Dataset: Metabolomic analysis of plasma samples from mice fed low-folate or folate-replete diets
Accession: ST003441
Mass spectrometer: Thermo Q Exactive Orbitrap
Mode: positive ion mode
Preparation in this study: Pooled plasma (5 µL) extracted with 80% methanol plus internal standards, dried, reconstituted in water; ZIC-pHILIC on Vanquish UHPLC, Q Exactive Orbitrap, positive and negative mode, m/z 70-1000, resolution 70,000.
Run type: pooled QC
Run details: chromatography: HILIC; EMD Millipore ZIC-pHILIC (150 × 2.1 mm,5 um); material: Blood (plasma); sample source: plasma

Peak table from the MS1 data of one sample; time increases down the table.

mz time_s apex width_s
291.119 683 2.2e5 7
405.161 683 2.2e5 7
257.149 683 1.4e5 15
716.912 686 4.6e5 11
776.622 687 3.9e5 12
261.121 691 1.7e5 51
796.636 693 2.9e5 10
755.471 693 1.4e5 10
798.694 694 4.8e5 7
430.099 694 4.1e5 12
735.326 694 2.5e5 10
735.803 695 2.7e5 10
431.102 695 2.0e5 8
755.632 697 3.1e5 17
100.076 697 1.7e5 516
277.103 698 5.3e5 8
290.146 699 1.7e5 10
735.881 699 1.4e5 12
487.243 704 1.5e5 8
290.087 705 2.0e5 42
212.082 705 1.3e5 8
822.249 708 3.0e5 11
144.066 708 1.1e5 10
262.139 710 3.3e5 23
853.492 710 1.7e5 11
163.133 710 1.1e5 8
138.055 711 3.6e5 68
796.985 711 2.1e5 8
203.007 711 9.5e4 7
158.173 712 1.7e5 46
776.624 713 3.6e5 11
674.231 713 1.3e5 12
735.959 714 1.3e5 13
798.667 716 2.3e5 8
201.984 718 2.0e5 11
109.101 718 2.0e5 124
186.124 718 1.3e5 99
90.063 718 1.0e5 7
218.150 719 2.4e5 18
774.429 719 1.5e5 10
135.107 719 1.2e5 40
74.068 719 1.0e5 8
137.106 719 9.8e4 18
274.932 720 2.0e5 30
352.909 720 1.6e5 31
391.960 720 1.1e5 36
673.229 723 3.3e5 80
776.650 723 2.3e5 8
798.725 723 1.8e5 8
635.140 723 1.3e5 11
212.081 723 1.1e5 11
755.658 724 3.5e5 18
310.087 724 2.2e5 13
445.164 724 1.5e5 25
641.148 724 1.1e5 7
613.158 725 5.4e5 11
619.165 725 5.1e5 11
129.102 725 2.5e5 19
822.184 726 2.9e5 11
307.083 726 2.5e5 13
290.269 726 1.7e5 116
252.049 726 1.6e5 42
396.915 728 1.3e5 30
164.067 728 1.2e5 6
128.954 729 4.3e5 50
154.044 729 9.5e4 7
236.073 730 2.6e5 64
735.772 730 2.1e5 17
193.095 730 2.1e5 36
251.054 730 1.4e5 29
157.084 731 2.0e5 55
144.927 731 1.2e5 26
156.138 731 1.0e5 17
175.144 732 3.3e5 10
144.066 732 1.1e5 12
161.079 734 8.6e4 5
308.091 735 4.1e5 20
755.634 735 2.8e5 18
208.191 735 1.0e5 14
164.921 736 5.0e5 21
354.026 736 1.7e5 18
193.134 737 1.9e5 115
382.837 737 1.7e5 12
617.178 737 1.4e5 27
142.086 737 1.0e5 14
158.912 738 1.2e5 11
149.060 738 9.0e4 11
262.888 739 5.6e5 14
248.170 739 3.3e5 109
900.618 739 2.0e5 12
278.861 739 1.8e5 11
257.933 739 1.2e5 5
145.986 739 9.9e4 14
176.962 741 2.5e5 11
873.606 741 1.4e5 12
284.870 741 1.2e5 13
125.107 741 1.2e5 8
384.220 741 9.0e4 7
212.085 742 5.1e5 25
212.087 742 4.6e5 27
